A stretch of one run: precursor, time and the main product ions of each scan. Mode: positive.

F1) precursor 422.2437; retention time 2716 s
data:
  86.074: 103
  122.875: 46
  150.903: 42
  167.197: 71
  171.016: 41
  208.868: 93
  238.978: 85
  240.022: 54
  246.985: 69
  251.079: 49
  313.275: 54
  360.075: 102
  360.972: 237
  362.057: 81
  363.192: 107
  364.119: 42
  376.106: 131
  376.869: 53
  385.224: 55
  386.308: 67
  387.170: 142
  387.922: 44
  403.026: 341
  403.924: 233
  404.991: 441
  405.928: 112
  407.005: 41
  420.095: 999

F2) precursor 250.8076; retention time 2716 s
data:
  231.053: 252
  232.056: 135
  249.003: 999

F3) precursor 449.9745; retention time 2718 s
data:
  234.964: 999
  236.040: 682
  236.911: 585
  377.430: 41
  378.358: 93
  378.991: 115
  395.824: 308
  396.739: 877
  413.045: 55
  414.283: 142
  415.032: 244
  430.200: 83
  430.863: 161
  432.706: 353
  447.955: 63

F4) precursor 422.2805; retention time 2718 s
data:
  209.086: 46
  239.181: 102
  276.000: 44
  301.897: 45
  360.982: 218
  362.986: 181
  374.883: 49
  375.993: 75
  376.947: 77
  384.783: 47
  386.115: 52
  387.140: 114
  403.137: 322
  403.999: 62
  404.987: 286
  406.285: 49
  420.070: 999

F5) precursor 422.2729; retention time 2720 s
data:
  127.102: 68
  171.059: 87
  209.137: 83
  234.893: 49
  238.963: 157
  274.993: 42
  275.854: 53
  285.121: 65
  302.246: 48
  361.023: 200
  361.981: 77
  363.021: 135
  375.007: 131
  376.217: 103
  377.003: 116
  378.415: 43
  384.943: 74
  387.165: 58
  404.085: 218
  405.112: 371
  406.103: 51
  420.033: 999

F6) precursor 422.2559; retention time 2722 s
data:
  167.075: 80
  208.931: 208
  235.117: 43
  239.121: 176
  275.994: 42
  294.116: 70
  324.666: 50
  340.059: 60
  360.213: 61
  361.035: 264
  362.074: 145
  363.156: 172
  374.971: 50
  376.236: 101
  377.070: 67
  384.853: 66
  387.169: 50
  402.065: 80
  403.090: 284
  404.290: 87
  405.003: 384
  405.990: 75
  420.004: 999

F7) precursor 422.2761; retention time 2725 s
data:
  166.889: 59
  208.891: 136
  235.097: 56
  238.988: 179
  275.880: 45
  292.920: 65
  360.000: 76
  361.031: 278
  362.295: 100
  363.215: 63
  375.063: 71
  376.004: 104
  377.107: 72
  386.129: 52
  402.095: 50
  403.184: 440
  404.359: 260
  405.093: 343
  406.095: 70
  420.023: 999

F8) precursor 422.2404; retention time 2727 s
data:
  171.049: 67
  208.929: 96
  234.953: 51
  239.111: 215
  276.139: 59
  303.065: 57
  359.983: 56
  360.895: 298
  361.982: 87
  363.003: 139
  367.730: 60
  374.169: 43
  374.880: 84
  375.997: 97
  377.161: 121
  378.200: 43
  385.150: 62
  386.840: 57
  402.486: 83
  403.215: 364
  404.169: 150
  404.920: 332
  406.024: 55
  420.105: 999

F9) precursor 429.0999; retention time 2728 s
data:
  234.948: 428
  336.090: 143
  338.225: 155
  339.286: 41
  366.101: 105
  382.039: 215
  383.047: 89
  384.050: 999
  385.071: 255
  408.905: 80
  409.916: 53
  411.137: 215
  411.921: 332
  412.949: 58
  426.953: 243

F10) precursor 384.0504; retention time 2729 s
data:
  336.176: 136
  338.112: 999
  339.216: 184

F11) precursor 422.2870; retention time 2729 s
data:
  86.084: 106
  148.946: 52
  209.004: 85
  239.096: 171
  336.753: 64
  341.155: 89
  343.151: 42
  357.363: 46
  358.010: 62
  360.877: 210
  362.982: 150
  363.973: 62
  374.818: 113
  375.753: 49
  376.466: 77
  377.149: 67
  384.901: 112
  385.927: 70
  386.894: 43
  403.036: 144
  403.960: 69
  404.879: 460
  405.972: 123
  420.051: 999

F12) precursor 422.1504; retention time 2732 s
data:
  148.987: 61
  171.116: 50
  209.012: 81
  239.106: 194
  293.120: 53
  336.412: 77
  337.285: 45
  360.075: 87
  361.037: 236
  361.899: 85
  363.097: 175
  375.955: 96
  377.028: 56
  386.965: 117
  402.418: 256
  403.112: 270
  403.906: 220
  404.944: 460
  405.910: 86
  420.118: 999

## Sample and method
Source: Natronocalculus amylovorans
Mass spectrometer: LTQ XL
This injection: setting: hypersaline lake isolate; material: archaeal biomass lipid extract
Title: Lipidome of archaea From Hypersaline Lakes2
Accession: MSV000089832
